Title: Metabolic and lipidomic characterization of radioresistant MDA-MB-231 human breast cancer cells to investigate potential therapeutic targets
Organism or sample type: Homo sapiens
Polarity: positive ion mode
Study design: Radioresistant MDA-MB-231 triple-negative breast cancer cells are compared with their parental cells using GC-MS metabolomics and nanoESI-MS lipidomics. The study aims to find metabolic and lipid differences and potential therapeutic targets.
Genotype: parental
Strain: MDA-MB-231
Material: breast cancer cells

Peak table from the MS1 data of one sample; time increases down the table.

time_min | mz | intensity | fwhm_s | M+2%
1.03 | 1034.8 | 2.0e4 | 12 | -
1.03 | 1043.3 | 2.0e4 | 3 | -
1.03 | 1034.1 | 1.8e4 | 2 | -
1.03 | 1032.1 | 1.7e4 | 2 | -
1.03 | 622.7 | 1.7e4 | 2 | -
1.03 | 754.5 | 1.6e4 | 4 | -
1.04 | 576.7 | 3.1e4 | 8 | -
1.04 | 792.4 | 2.2e4 | 3 | -
1.04 | 827.4 | 1.8e4 | 2 | -
1.04 | 633.0 | 1.7e4 | 4 | -
1.04 | 719.2 | 1.7e4 | 2 | -
1.04 | 563.4 | 3.3e4 | 1 | -
1.04 | 685.1 | 2.2e4 | 2 | -
1.04 | 730.5 | 1.9e4 | 4 | -
1.04 | 943.9 | 1.8e4 | 2 | -
1.04 | 1069.8 | 1.8e4 | 2 | -
1.04 | 684.0 | 2.8e4 | 5 | -
1.04 | 609.8 | 2.8e4 | 4 | -
1.04 | 774.7 | 2.6e4 | 6 | -
1.04 | 564.3 | 2.5e4 | 7 | -
1.04 | 624.9 | 2.2e4 | 8 | -
1.04 | 811.3 | 1.7e4 | 8 | -
1.04 | 565.2 | 1.6e4 | 3 | -
1.04 | 746.4 | 2.9e4 | 2 | -
1.04 | 721.5 | 2.8e4 | 2 | -
1.04 | 895.4 | 2.7e4 | 2 | -
1.04 | 687.0 | 2.1e4 | 13 | -
1.04 | 789.6 | 2.9e4 | 3 | -
1.04 | 768.5 | 2.5e4 | 5 | -
1.04 | 783.3 | 2.3e4 | 2 | -
1.04 | 671.1 | 2.1e4 | 9 | -
1.04 | 641.0 | 1.6e4 | 6 | -
1.04 | 791.1 | 1.6e4 | 7 | -
1.05 | 703.7 | 2.3e4 | 6 | -
1.05 | 809.9 | 1.9e4 | 2 | -
1.05 | 896.5 | 2.2e4 | 10 | -
1.05 | 783.9 | 1.7e4 | 4 | -
1.05 | 832.5 | 2.3e4 | 2 | -
1.05 | 537.0 | 2.0e4 | 5 | -
1.05 | 806.4 | 1.7e4 | 2 | -
1.05 | 828.5 | 1.7e4 | 2 | -
1.05 | 773.3 | 1.7e4 | 2 | -
1.05 | 596.7 | 1.6e4 | 1 | -
1.05 | 685.1 | 2.3e4 | 6 | -
1.05 | 821.2 | 2.1e4 | 4 | -
1.05 | 614.9 | 1.9e4 | 4 | -
1.05 | 921.7 | 1.7e4 | 2 | -
1.06 | 730.8 | 2.0e4 | 3 | -
1.06 | 773.0 | 1.9e4 | 4 | -
1.06 | 762.9 | 1.8e4 | 1 | -
1.06 | 606.5 | 1.8e4 | 3 | -
1.06 | 757.7 | 1.7e4 | 3 | -
1.06 | 707.5 | 1.7e4 | 5 | -
1.06 | 816.8 | 3.0e4 | 10 | -
1.06 | 790.4 | 3.0e4 | 7 | -
1.06 | 896.1 | 2.6e4 | 2 | -
1.06 | 747.5 | 2.2e4 | 10 | -
1.06 | 748.5 | 2.2e4 | 7 | -
1.06 | 508.8 | 1.9e4 | 1 | -
1.06 | 777.3 | 1.6e4 | 5 | -
1.06 | 805.0 | 2.8e4 | 18 | -
1.06 | 814.7 | 2.8e4 | 6 | -
1.06 | 640.0 | 2.5e4 | 1 | -
1.06 | 763.3 | 2.0e4 | 8 | -
1.06 | 812.5 | 1.9e4 | 6 | -
1.06 | 625.1 | 1.8e4 | 1 | -
1.06 | 677.0 | 1.8e4 | 5 | -
1.06 | 522.8 | 1.6e4 | 2 | -
1.06 | 609.9 | 2.9e4 | 3 | -
1.06 | 596.0 | 2.1e4 | 8 | -
1.06 | 798.5 | 2.1e4 | 10 | -
1.06 | 810.7 | 2.4e4 | 8 | -
1.06 | 612.5 | 2.1e4 | 3 | -
1.07 | 785.4 | 3.1e4 | 2 | -
1.07 | 894.9 | 2.2e4 | 2 | -
1.07 | 676.3 | 1.7e4 | 5 | -
1.07 | 607.7 | 1.6e4 | 1 | -
1.07 | 718.5 | 3.0e4 | 10 | -
1.07 | 820.6 | 2.9e4 | 4 | -
1.07 | 1036.3 | 2.9e4 | 3 | -
1.07 | 706.6 | 2.7e4 | 3 | -
1.07 | 576.2 | 2.5e4 | 2 | -
1.07 | 1170.4 | 2.0e4 | 5 | -
1.07 | 985.9 | 2.0e4 | 3 | -
1.07 | 1037.3 | 1.9e4 | 5 | -
1.07 | 686.3 | 1.8e4 | 9 | -
1.07 | 575.9 | 1.7e4 | 1 | -
1.07 | 1042.9 | 1.6e4 | 3 | -
1.07 | 610.8 | 3.5e4 | 12 | -
1.07 | 808.5 | 3.2e4 | 4 | -
1.07 | 796.6 | 2.5e4 | 3 | -
1.07 | 579.3 | 2.4e4 | 2 | -
1.07 | 814.9 | 2.3e4 | 10 | -
1.07 | 986.5 | 2.0e4 | 6 | -
1.07 | 1057.0 | 2.0e4 | 4 | -
1.07 | 608.0 | 1.9e4 | 11 | -
1.07 | 1040.6 | 1.8e4 | 2 | -
1.07 | 705.6 | 1.6e4 | 4 | -
1.07 | 537.3 | 2.2e4 | 5 | -
1.07 | 670.7 | 1.7e4 | 1 | -
